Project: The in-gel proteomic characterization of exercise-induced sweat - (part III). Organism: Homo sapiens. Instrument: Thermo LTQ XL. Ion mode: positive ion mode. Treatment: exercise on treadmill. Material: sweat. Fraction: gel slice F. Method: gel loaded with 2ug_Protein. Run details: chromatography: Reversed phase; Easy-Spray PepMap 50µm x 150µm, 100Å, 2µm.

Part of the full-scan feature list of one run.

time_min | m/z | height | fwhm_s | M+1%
16.14 | 931.471 | 1.3e4 | 90 | -
16.14 | 725.275 | 1.2e4 | 127 | -
16.14 | 421.001 | 1.2e4 | 276 | -
16.14 | 709.313 | 7.3e3 | 106 | -
16.14 | 1287.997 | 6.6e3 | 53 | -
16.14 | 372.318 | 4.1e3 | 60 | -
16.26 | 595.318 | 3.4e4 | 113 | 29
16.26 | 710.360 | 1.8e4 | 113 | -
16.26 | 622.749 | 1.7e4 | 134 | -
16.26 | 589.302 | 1.1e4 | 75 | -
16.26 | 731.292 | 7.7e3 | 98 | -
16.39 | 547.738 | 8.3e3 | 38 | -
16.39 | 623.737 | 7.8e3 | 38 | -
16.39 | 641.721 | 6.4e3 | 75 | -
16.52 | 688.378 | 4.0e4 | 135 | -
16.52 | 612.760 | 1.6e4 | 119 | -
16.52 | 752.446 | 1.1e4 | 82 | -
16.65 | 907.497 | 3.1e4 | 104 | 41
16.65 | 783.367 | 1.6e4 | 67 | -
16.65 | 633.740 | 1.3e4 | 75 | -
16.65 | 556.975 | 1.2e4 | 113 | -
16.65 | 518.727 | 1.0e4 | 105 | -
16.65 | 605.272 | 6.6e3 | 82 | -
16.77 | 758.475 | 6.8e4 | 66 | -
16.77 | 1196.983 | 3.5e4 | 97 | -
16.77 | 1278.009 | 3.2e4 | 127 | -
16.77 | 1197.485 | 1.5e4 | 127 | -
16.77 | 396.733 | 1.4e4 | 75 | -
16.77 | 1115.953 | 1.3e4 | 82 | -
16.77 | 910.490 | 1.1e4 | 82 | -
16.77 | 381.210 | 9.6e3 | 38 | -
16.77 | 804.347 | 9.0e3 | 45 | -
16.77 | 546.332 | 8.6e3 | 82 | -
16.89 | 729.460 | 5.1e4 | 119 | 42
16.89 | 792.460 | 4.2e4 | 112 | 33
16.89 | 582.284 | 2.3e4 | 134 | -
16.89 | 769.336 | 2.1e4 | 111 | 49
16.89 | 379.742 | 1.5e4 | 96 | -
16.89 | 567.310 | 1.3e4 | 119 | -
16.89 | 945.234 | 1.3e4 | 127 | -
16.89 | 802.440 | 1.0e4 | 44 | -
16.89 | 572.940 | 6.5e3 | 75 | -
17.02 | 611.758 | 6.4e4 | 112 | 53
17.02 | 1277.507 | 6.1e4 | 90 | 27
17.02 | 1070.936 | 5.2e4 | 22 | -
17.02 | 1071.187 | 4.1e4 | 22 | -
17.02 | 803.243 | 4.0e4 | 170 | -
17.02 | 1257.518 | 2.6e4 | 29 | -
17.02 | 868.410 | 2.2e4 | 74 | -
17.02 | 1475.630 | 2.0e4 | 29 | -
17.02 | 408.174 | 1.8e4 | 134 | -
17.02 | 1257.849 | 1.4e4 | 37 | -
17.02 | 1075.192 | 1.3e4 | 67 | -
17.02 | 814.442 | 1.2e4 | 113 | -
17.02 | 575.339 | 1.1e4 | 133 | -
17.02 | 373.280 | 8.2e3 | 68 | -
17.14 | 1107.450 | 7.0e4 | 29 | -
17.14 | 942.887 | 5.7e4 | 29 | -
17.14 | 1374.090 | 4.6e4 | 29 | -
17.14 | 545.327 | 3.5e4 | 104 | -
17.14 | 809.260 | 3.4e4 | 133 | -
17.14 | 1293.062 | 2.5e4 | 37 | 93
17.14 | 1222.511 | 2.1e4 | 66 | 57
17.14 | 689.380 | 1.7e4 | 113 | -
17.14 | 1279.012 | 1.4e4 | 52 | -
17.14 | 477.278 | 1.3e4 | 141 | -
17.14 | 623.250 | 1.3e4 | 59 | -
17.14 | 1114.953 | 1.2e4 | 119 | 131
17.14 | 402.171 | 1.2e4 | 66 | -
17.14 | 690.255 | 1.0e4 | 132 | -
17.14 | 622.289 | 9.0e3 | 90 | -
17.27 | 560.303 | 5.2e4 | 119 | 27
17.27 | 1195.979 | 4.2e4 | 119 | 105
17.27 | 925.797 | 2.1e4 | 52 | -
17.27 | 1288.497 | 1.8e4 | 59 | -
17.27 | 423.718 | 1.5e4 | 88 | -
17.27 | 604.266 | 1.2e4 | 74 | -
17.27 | 841.368 | 1.1e4 | 44 | -
17.27 | 791.256 | 8.4e3 | 82 | -
17.27 | 600.795 | 7.4e3 | 29 | -
17.38 | 760.381 | 6.6e4 | 112 | 41
17.38 | 851.324 | 6.0e4 | 96 | 38
17.38 | 1277.006 | 4.6e4 | 112 | -
17.38 | 825.406 | 4.5e4 | 125 | -
17.38 | 512.196 | 4.1e4 | 44 | -
17.38 | 1143.962 | 3.8e4 | 81 | -
17.38 | 375.234 | 3.8e4 | 97 | -
17.38 | 488.317 | 3.7e4 | 81 | 33
17.38 | 569.248 | 3.0e4 | 170 | -
17.38 | 782.363 | 2.7e4 | 104 | -
17.38 | 1144.466 | 2.5e4 | 66 | -
17.38 | 367.142 | 2.0e4 | 111 | -
17.38 | 651.306 | 1.9e4 | 163 | -
17.38 | 827.878 | 1.8e4 | 95 | 98
17.38 | 600.333 | 1.7e4 | 110 | -
17.38 | 581.215 | 1.7e4 | 110 | -
17.38 | 847.387 | 1.5e4 | 133 | -
17.38 | 634.321 | 1.1e4 | 132 | -
17.38 | 651.458 | 1.0e4 | 51 | -
17.38 | 591.233 | 7.7e3 | 112 | -
17.50 | 517.335 | 7.3e4 | 140 | -
17.50 | 679.387 | 7.0e4 | 119 | 34
17.50 | 689.250 | 5.1e4 | 119 | -
17.50 | 1085.701 | 3.5e4 | 30 | -
17.50 | 715.275 | 3.5e4 | 37 | -
17.50 | 705.223 | 2.3e4 | 126 | -
17.50 | 873.306 | 2.2e4 | 74 | -
17.50 | 580.252 | 2.0e4 | 140 | -
17.50 | 867.289 | 1.7e4 | 37 | -
17.50 | 695.267 | 1.7e4 | 134 | -
17.50 | 416.715 | 1.6e4 | 148 | -
17.50 | 408.509 | 1.2e4 | 104 | -
17.50 | 603.198 | 9.2e3 | 66 | -
17.50 | 635.274 | 8.9e3 | 45 | -
17.63 | 846.430 | 4.9e4 | 103 | -
17.63 | 424.263 | 4.9e4 | 147 | -
17.63 | 767.272 | 4.2e4 | 163 | -
17.63 | 853.401 | 3.3e4 | 132 | 54
17.63 | 547.236 | 1.9e4 | 134 | -
17.63 | 869.369 | 1.7e4 | 103 | -
17.63 | 694.245 | 1.5e4 | 110 | -
17.63 | 903.246 | 1.5e4 | 104 | -
17.63 | 1009.478 | 1.5e4 | 119 | 55
17.63 | 701.368 | 1.4e4 | 74 | -
17.63 | 605.224 | 1.4e4 | 178 | -
17.63 | 560.265 | 1.1e4 | 118 | -
17.75 | 625.352 | 7.0e4 | 118 | 24
17.75 | 553.274 | 4.4e4 | 155 | -
17.75 | 633.318 | 3.5e4 | 140 | -
17.75 | 647.333 | 2.3e4 | 111 | -
17.75 | 768.834 | 2.2e4 | 96 | -
17.75 | 851.422 | 2.2e4 | 154 | -
17.75 | 403.249 | 2.0e4 | 117 | -
17.75 | 853.301 | 1.8e4 | 118 | -
17.75 | 755.383 | 1.6e4 | 140 | -
17.75 | 653.278 | 1.5e4 | 132 | -
17.75 | 682.232 | 1.2e4 | 97 | -
17.75 | 876.440 | 1.2e4 | 37 | -
17.75 | 621.248 | 1.1e4 | 37 | -
17.75 | 597.254 | 1.0e4 | 133 | -
17.75 | 810.265 | 1.0e4 | 112 | -
17.75 | 431.084 | 9.4e3 | 96 | -
17.75 | 520.284 | 9.3e3 | 66 | -
17.75 | 661.348 | 8.2e3 | 66 | -
17.75 | 589.252 | 6.5e3 | 89 | -
17.88 | 655.281 | 2.3e4 | 155 | -
17.88 | 939.218 | 2.2e4 | 156 | -
17.88 | 446.245 | 2.1e4 | 132 | -
17.88 | 553.765 | 2.0e4 | 74 | -
17.88 | 826.409 | 1.9e4 | 132 | -
17.88 | 578.269 | 1.9e4 | 154 | -
17.88 | 402.216 | 1.3e4 | 88 | -
17.88 | 624.351 | 1.2e4 | 133 | -
17.88 | 604.216 | 1.2e4 | 156 | -
17.88 | 581.275 | 1.2e4 | 103 | -
17.88 | 361.024 | 9.8e3 | 294 | -
17.88 | 497.318 | 9.6e3 | 110 | -
18.00 | 1143.710 | 6.2e4 | 30 | -
18.00 | 867.929 | 4.1e4 | 30 | -
18.00 | 416.213 | 3.1e4 | 140 | -
18.00 | 847.434 | 2.1e4 | 118 | -
18.00 | 730.370 | 1.9e4 | 103 | -
18.00 | 761.343 | 1.8e4 | 154 | -
18.00 | 689.357 | 1.8e4 | 81 | -
18.00 | 504.276 | 1.5e4 | 177 | -
18.00 | 683.240 | 1.4e4 | 155 | -
18.00 | 367.208 | 1.3e4 | 132 | -
18.00 | 565.332 | 1.2e4 | 67 | -
18.00 | 782.410 | 1.1e4 | 156 | -
18.00 | 932.475 | 1.0e4 | 81 | -
18.00 | 528.191 | 9.9e3 | 89 | -
18.13 | 1232.169 | 7.1e4 | 22 | -
18.13 | 983.414 | 6.8e4 | 22 | -
18.13 | 1015.912 | 5.8e4 | 30 | -
18.13 | 1232.838 | 5.5e4 | 22 | -
18.13 | 829.439 | 4.9e4 | 169 | 46
18.13 | 1015.662 | 4.6e4 | 22 | 93
18.13 | 1353.879 | 4.2e4 | 30 | -
18.13 | 1354.546 | 3.9e4 | 30 | -
18.13 | 1354.215 | 3.7e4 | 30 | -
18.13 | 1016.412 | 2.8e4 | 30 | -
18.13 | 1124.469 | 2.4e4 | 30 | -
18.13 | 365.690 | 2.2e4 | 88 | -
18.13 | 619.328 | 1.6e4 | 148 | -
18.13 | 539.317 | 1.5e4 | 186 | -
18.13 | 607.239 | 1.4e4 | 140 | -
18.13 | 616.272 | 1.3e4 | 192 | -
18.13 | 1134.807 | 9.8e3 | 59 | -
18.13 | 518.338 | 9.2e3 | 45 | -
18.13 | 990.849 | 8.7e3 | 45 | -
18.25 | 623.347 | 3.6e4 | 148 | -
18.25 | 385.219 | 3.3e4 | 170 | -
18.25 | 509.304 | 2.9e4 | 103 | -
18.25 | 501.313 | 2.7e4 | 147 | -
18.25 | 668.272 | 2.5e4 | 170 | -
18.25 | 602.752 | 2.0e4 | 59 | 72
18.25 | 768.275 | 1.6e4 | 81 | -
18.25 | 804.247 | 1.4e4 | 118 | -
18.25 | 1125.222 | 1.3e4 | 29 | -
18.25 | 776.363 | 1.3e4 | 147 | -
18.25 | 381.210 | 1.2e4 | 96 | -
18.25 | 444.292 | 1.0e4 | 162 | -
18.25 | 446.119 | 1.0e4 | 264 | -
18.25 | 696.841 | 8.5e3 | 66 | -
18.37 | 445.241 | 7.7e4 | 155 | -
18.37 | 467.223 | 4.6e4 | 147 | 32
18.37 | 754.380 | 3.7e4 | 140 | -
18.37 | 695.353 | 2.8e4 | 162 | -
18.37 | 716.332 | 2.7e4 | 147 | -
18.37 | 575.198 | 1.9e4 | 178 | -
18.37 | 366.703 | 1.8e4 | 147 | -
18.37 | 539.287 | 1.4e4 | 118 | -
18.37 | 368.192 | 1.3e4 | 163 | -
18.37 | 597.181 | 1.3e4 | 155 | -
18.49 | 595.282 | 7.6e4 | 88 | -
18.49 | 801.385 | 6.6e4 | 66 | 39
18.49 | 487.322 | 5.9e4 | 154 | -
18.49 | 823.368 | 3.4e4 | 59 | 46
18.49 | 390.205 | 3.2e4 | 81 | -
18.49 | 708.366 | 1.7e4 | 95 | -
18.49 | 817.349 | 1.7e4 | 88 | -
18.49 | 917.353 | 1.3e4 | 59 | -
18.49 | 531.286 | 1.2e4 | 154 | -
18.49 | 590.286 | 1.1e4 | 44 | -
18.49 | 579.323 | 8.2e3 | 163 | -
18.49 | 555.915 | 8.2e3 | 51 | -
18.61 | 557.290 | 3.2e4 | 154 | -
18.61 | 588.345 | 1.9e4 | 147 | -
18.61 | 639.311 | 1.5e4 | 118 | -
18.61 | 508.287 | 1.5e4 | 177 | -
18.61 | 613.248 | 1.3e4 | 185 | -
18.61 | 845.437 | 9.4e3 | 44 | -
18.73 | 694.350 | 6.3e4 | 176 | -
18.73 | 553.331 | 3.7e4 | 117 | 40
18.73 | 727.340 | 2.2e4 | 156 | -
18.73 | 589.352 | 1.3e4 | 81 | -
18.73 | 431.260 | 1.0e4 | 169 | -
18.86 | 1404.234 | 3.1e4 | 44 | 206
18.86 | 575.313 | 1.5e4 | 125 | -
18.86 | 569.295 | 1.1e4 | 81 | -
18.86 | 430.888 | 1.0e4 | 96 | -
18.98 | 739.360 | 5.2e4 | 139 | 37
18.98 | 1053.677 | 3.9e4 | 37 | -
18.98 | 720.350 | 2.3e4 | 103 | -
18.98 | 776.123 | 2.2e4 | 30 | -
18.98 | 409.218 | 1.5e4 | 199 | -
18.98 | 730.305 | 1.4e4 | 59 | -
18.98 | 587.375 | 1.2e4 | 59 | -
18.98 | 674.845 | 9.7e3 | 81 | -
19.10 | 652.363 | 3.5e4 | 59 | -
19.10 | 389.239 | 3.2e4 | 118 | -
19.10 | 721.385 | 1.6e4 | 52 | -
19.10 | 1031.421 | 1.6e4 | 66 | -
19.10 | 700.344 | 1.5e4 | 73 | -
19.10 | 734.404 | 1.4e4 | 162 | -
19.10 | 432.885 | 7.4e3 | 140 | -
19.23 | 1124.469 | 5.0e4 | 37 | -
19.23 | 684.302 | 1.1e4 | 140 | -
19.23 | 723.328 | 7.9e3 | 104 | -
19.35 | 577.245 | 4.2e4 | 44 | -
19.35 | 547.308 | 3.0e4 | 36 | -
19.35 | 596.286 | 2.2e4 | 95 | -
19.35 | 678.392 | 1.9e4 | 127 | -
19.35 | 609.323 | 1.5e4 | 140 | -
19.35 | 461.203 | 1.5e4 | 37 | -
19.35 | 559.344 | 1.1e4 | 52 | -
19.35 | 888.448 | 1.0e4 | 51 | -
19.35 | 372.099 | 1.0e4 | 126 | -
19.35 | 565.331 | 7.4e3 | 59 | -
19.47 | 583.740 | 6.4e4 | 36 | 47
19.47 | 576.258 | 5.5e4 | 36 | -
19.47 | 586.748 | 5.0e4 | 29 | 73
19.47 | 594.730 | 3.1e4 | 36 | 58
19.47 | 766.389 | 3.0e4 | 29 | -
19.47 | 556.249 | 2.7e4 | 36 | -
19.47 | 843.357 | 2.3e4 | 141 | -
19.47 | 588.237 | 2.2e4 | 29 | -
19.47 | 566.770 | 1.8e4 | 36 | -
19.47 | 791.384 | 1.8e4 | 51 | -
19.47 | 646.339 | 1.3e4 | 126 | -
19.47 | 728.343 | 1.1e4 | 96 | -
19.47 | 488.328 | 1.1e4 | 110 | -
19.47 | 1194.470 | 1.0e4 | 36 | -
19.47 | 1015.479 | 1.0e4 | 104 | -
19.47 | 668.326 | 1.0e4 | 51 | -
19.47 | 1188.454 | 9.8e3 | 36 | -
19.47 | 611.312 | 8.2e3 | 44 | -
19.59 | 782.389 | 2.1e4 | 118 | 53
19.59 | 722.371 | 1.4e4 | 59 | -
19.59 | 577.747 | 1.3e4 | 51 | -
19.59 | 1112.443 | 1.0e4 | 59 | -
19.59 | 610.697 | 1.0e4 | 44 | -
19.59 | 504.703 | 1.0e4 | 82 | -
19.59 | 727.384 | 8.6e3 | 44 | -
19.59 | 749.322 | 8.1e3 | 51 | -
19.72 | 648.334 | 5.3e4 | 29 | -
19.72 | 744.904 | 3.1e4 | 22 | -
19.72 | 357.176 | 2.8e4 | 36 | -
19.72 | 873.406 | 1.5e4 | 82 | -
19.83 | 801.481 | 3.0e4 | 37 | -
19.83 | 502.323 | 2.6e4 | 52 | -
19.83 | 857.373 | 2.4e4 | 145 | -
19.83 | 631.308 | 2.3e4 | 44 | -
19.83 | 577.124 | 9.1e3 | 122 | -
19.83 | 743.334 | 8.7e3 | 166 | -
19.83 | 501.337 | 6.2e3 | 74 | -
19.96 | 652.338 | 6.2e4 | 70 | -
19.96 | 808.350 | 5.6e4 | 116 | -
19.96 | 830.434 | 4.2e4 | 44 | -
19.96 | 800.378 | 2.4e4 | 30 | -
19.96 | 371.228 | 1.7e4 | 90 | -
19.96 | 634.329 | 1.6e4 | 93 | -
19.96 | 782.295 | 1.5e4 | 62 | -
19.96 | 503.741 | 1.1e4 | 51 | -
19.96 | 568.290 | 1.0e4 | 88 | -
20.08 | 403.229 | 5.6e4 | 70 | -
20.08 | 674.320 | 2.9e4 | 46 | -
20.08 | 650.262 | 2.1e4 | 145 | -
20.08 | 668.303 | 1.8e4 | 70 | -
20.08 | 950.390 | 1.7e4 | 45 | -
20.08 | 747.507 | 1.4e4 | 29 | -
20.08 | 817.417 | 1.2e4 | 44 | -
20.21 | 998.948 | 4.4e4 | 31 | 114
20.21 | 1340.515 | 3.3e4 | 31 | 112
20.21 | 600.980 | 3.2e4 | 23 | -
20.21 | 829.404 | 2.2e4 | 78 | -
20.21 | 750.298 | 1.3e4 | 71 | -
20.21 | 519.137 | 9.3e3 | 264 | -
20.33 | 660.295 | 2.1e4 | 116 | -
20.33 | 444.223 | 1.7e4 | 55 | -
20.33 | 567.788 | 1.1e4 | 191 | -
20.47 | 448.223 | 5.0e4 | 31 | -
20.47 | 1196.935 | 4.3e4 | 24 | 132
20.47 | 516.313 | 3.7e4 | 24 | -
20.47 | 785.642 | 3.1e4 | 24 | 153
20.47 | 655.299 | 2.8e4 | 54 | -
20.47 | 1001.943 | 2.4e4 | 24 | -
20.47 | 809.353 | 2.2e4 | 84 | -
20.47 | 371.192 | 1.9e4 | 63 | -
20.47 | 655.634 | 1.5e4 | 56 | -
20.47 | 802.367 | 1.3e4 | 115 | -
20.60 | 1118.576 | 5.3e4 | 40 | 59
20.60 | 531.302 | 5.0e4 | 32 | 23
20.60 | 1116.411 | 4.9e4 | 40 | -
20.60 | 711.391 | 4.2e4 | 48 | 44
20.60 | 641.001 | 3.4e4 | 40 | 111
20.60 | 361.198 | 3.0e4 | 48 | -
20.60 | 775.390 | 2.5e4 | 32 | -
20.60 | 570.782 | 2.4e4 | 32 | -
20.60 | 578.764 | 2.0e4 | 32 | -
20.60 | 709.350 | 1.8e4 | 109 | -
20.60 | 852.294 | 1.8e4 | 48 | -
20.60 | 671.967 | 1.2e4 | 40 | -
20.60 | 642.337 | 9.4e3 | 48 | -
20.60 | 724.133 | 9.3e3 | 86 | -
20.73 | 635.332 | 5.1e4 | 32 | 119
20.73 | 476.751 | 4.5e4 | 32 | 70
20.73 | 477.002 | 4.1e4 | 24 | -
20.73 | 690.243 | 3.3e4 | 32 | -
20.73 | 718.376 | 3.2e4 | 48 | -
20.73 | 373.530 | 3.1e4 | 32 | -
20.73 | 1198.477 | 3.0e4 | 32 | 148
20.73 | 858.466 | 2.3e4 | 63 | -
20.73 | 591.316 | 2.0e4 | 24 | -
20.73 | 474.281 | 1.9e4 | 197 | -
20.73 | 731.332 | 1.7e4 | 108 | -
20.73 | 677.942 | 1.4e4 | 56 | -
20.73 | 926.479 | 1.3e4 | 32 | -
20.73 | 1706.705 | 1.2e4 | 40 | -
20.73 | 367.142 | 7.4e3 | 48 | -
20.73 | 689.343 | 6.4e3 | 55 | -
20.87 | 853.856 | 6.4e4 | 48 | 85
20.87 | 954.358 | 4.3e4 | 32 | -
20.87 | 528.191 | 3.7e4 | 40 | -
20.87 | 772.829 | 3.1e4 | 56 | 59
20.87 | 954.857 | 2.4e4 | 32 | -
20.87 | 1868.758 | 1.8e4 | 63 | -
20.87 | 1544.656 | 1.3e4 | 40 | -
20.87 | 496.239 | 1.1e4 | 102 | -
20.87 | 746.403 | 1.1e4 | 32 | -
20.87 | 569.907 | 1.0e4 | 48 | -
20.87 | 416.035 | 7.4e3 | 87 | -
21.00 | 567.276 | 1.3e4 | 140 | -
21.00 | 642.000 | 1.2e4 | 71 | -
21.13 | 569.246 | 6.8e4 | 48 | -
21.13 | 1138.492 | 6.6e4 | 55 | 46
21.13 | 1137.486 | 5.4e4 | 24 | -
21.13 | 682.280 | 5.0e4 | 39 | -
21.13 | 800.370 | 3.8e4 | 24 | -
21.13 | 867.419 | 3.2e4 | 54 | -
21.13 | 531.092 | 2.8e4 | 117 | -
21.13 | 589.257 | 2.4e4 | 109 | -
21.13 | 848.407 | 2.1e4 | 54 | -
21.13 | 1186.971 | 1.7e4 | 47 | -
21.13 | 1121.466 | 1.3e4 | 63 | -
21.13 | 702.151 | 1.2e4 | 86 | -
21.13 | 430.887 | 8.0e3 | 94 | -
21.13 | 606.286 | 8.0e3 | 71 | -
21.27 | 591.272 | 1.1e4 | 31 | -
21.27 | 447.184 | 1.0e4 | 70 | -
